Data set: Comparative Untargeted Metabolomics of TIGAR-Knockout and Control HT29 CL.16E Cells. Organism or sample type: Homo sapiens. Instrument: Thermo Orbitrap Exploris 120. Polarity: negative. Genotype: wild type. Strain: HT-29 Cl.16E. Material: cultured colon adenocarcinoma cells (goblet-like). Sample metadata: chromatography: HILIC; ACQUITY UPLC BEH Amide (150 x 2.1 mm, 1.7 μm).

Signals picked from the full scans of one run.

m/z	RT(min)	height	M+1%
835.3746	7.63	4.9e5	-
521.8220	7.64	7.9e5	-
159.0095	7.64	6.5e5	-
400.8848	7.64	5.3e5	-
649.7649	7.64	5.0e5	-
735.7368	7.64	5.0e5	-
893.6807	7.64	5.0e5	-
759.2413	7.64	4.9e5	-
906.0169	7.65	4.8e5	-
620.7834	7.66	3.1e6	-
461.8367	7.66	8.9e5	-
436.8441	7.66	7.7e5	-
370.8724	7.66	7.0e5	-
772.7394	7.66	6.8e5	-
813.3842	7.66	4.9e5	-
848.7056	7.66	4.7e5	-
706.2593	7.67	5.3e5	-
252.9431	7.68	1.1e6	-
726.2557	7.68	6.0e5	-
621.2851	7.68	5.6e5	-
640.7796	7.68	3.0e6	28
409.8545	7.68	5.9e5	-
567.8013	7.69	1.6e6	-
184.9679	7.69	1.4e6	-
768.7384	7.69	6.5e5	-
272.9217	7.69	5.7e5	-
986.6549	7.69	5.5e5	-
673.7654	7.70	3.3e6	19
587.7971	7.70	1.4e6	-
171.9604	7.70	6.5e5	-
1044.6400	7.70	6.2e5	-
621.7843	7.70	5.0e5	-
774.7270	7.70	1.2e6	-
727.7492	7.70	7.2e5	-
830.3854	7.70	5.6e5	-
938.6760	7.71	1.1e6	-
747.7421	7.71	7.7e5	-
833.7144	7.71	4.9e5	-
670.7554	7.72	5.3e5	-
726.7476	7.72	3.1e6	-
780.2316	7.72	6.2e5	-
799.7259	7.73	2.3e6	-
184.9679	7.73	1.5e6	-
808.0589	7.73	1.1e6	-
779.2377	7.73	6.5e5	-
361.9065	7.73	6.3e5	-
89.0244	7.73	5.8e5	-
767.7341	7.73	4.8e5	-
119.0170	7.73	5.9e6	-
1011.6531	7.73	7.6e5	-
747.2459	7.73	6.6e5	-
768.0814	7.73	6.1e5	-
376.8974	7.73	5.7e5	-
588.7946	7.73	5.4e5	-
396.8607	7.74	8.6e5	-
772.7397	7.75	8.7e5	-
971.3349	7.75	7.8e5	-
547.8280	7.75	1.4e6	-
661.7718	7.75	7.1e5	-
949.3446	7.75	6.1e5	-
917.6993	7.75	4.8e5	-
825.0597	7.76	9.7e5	-
163.9635	7.76	6.4e5	-
228.9388	7.76	5.2e5	-
936.0136	7.76	7.7e5	-
830.7179	7.76	5.2e5	-
100.9856	7.77	3.7e6	-
184.9679	7.77	1.8e6	-
80.0118	7.77	1.5e6	-
838.7235	7.77	8.9e5	-
1001.6656	7.77	4.9e5	-
228.9244	7.77	4.8e5	-
368.8836	7.77	1.8e6	-
156.9550	7.77	1.3e6	-
845.2224	7.77	1.2e6	-
230.9361	7.77	1.1e6	-
963.1824	7.77	5.4e5	-
335.3979	7.77	5.1e5	-
832.7120	7.78	1.8e6	-
737.4162	7.78	9.5e5	-
230.9275	7.78	8.7e5	-
727.2499	7.78	7.4e5	-
96.9774	7.78	6.7e5	-
914.6940	7.78	5.8e5	-
800.2282	7.78	5.4e5	146
958.6720	7.78	1.1e6	-
449.8431	7.78	6.8e5	-
402.8831	7.79	2.6e6	-
384.8753	7.79	1.3e6	-
699.7724	7.79	1.1e6	-
780.7324	7.79	5.7e5	-
314.9000	7.79	1.8e6	-
203.0866	7.79	1.7e6	-
560.3160	7.79	1.3e6	-
144.9755	7.79	9.1e5	-
580.3123	7.79	8.5e5	-
304.9009	7.79	7.5e5	-
845.3908	7.79	4.8e5	-
253.9271	7.80	5.4e6	-
202.0788	7.80	4.6e6	16
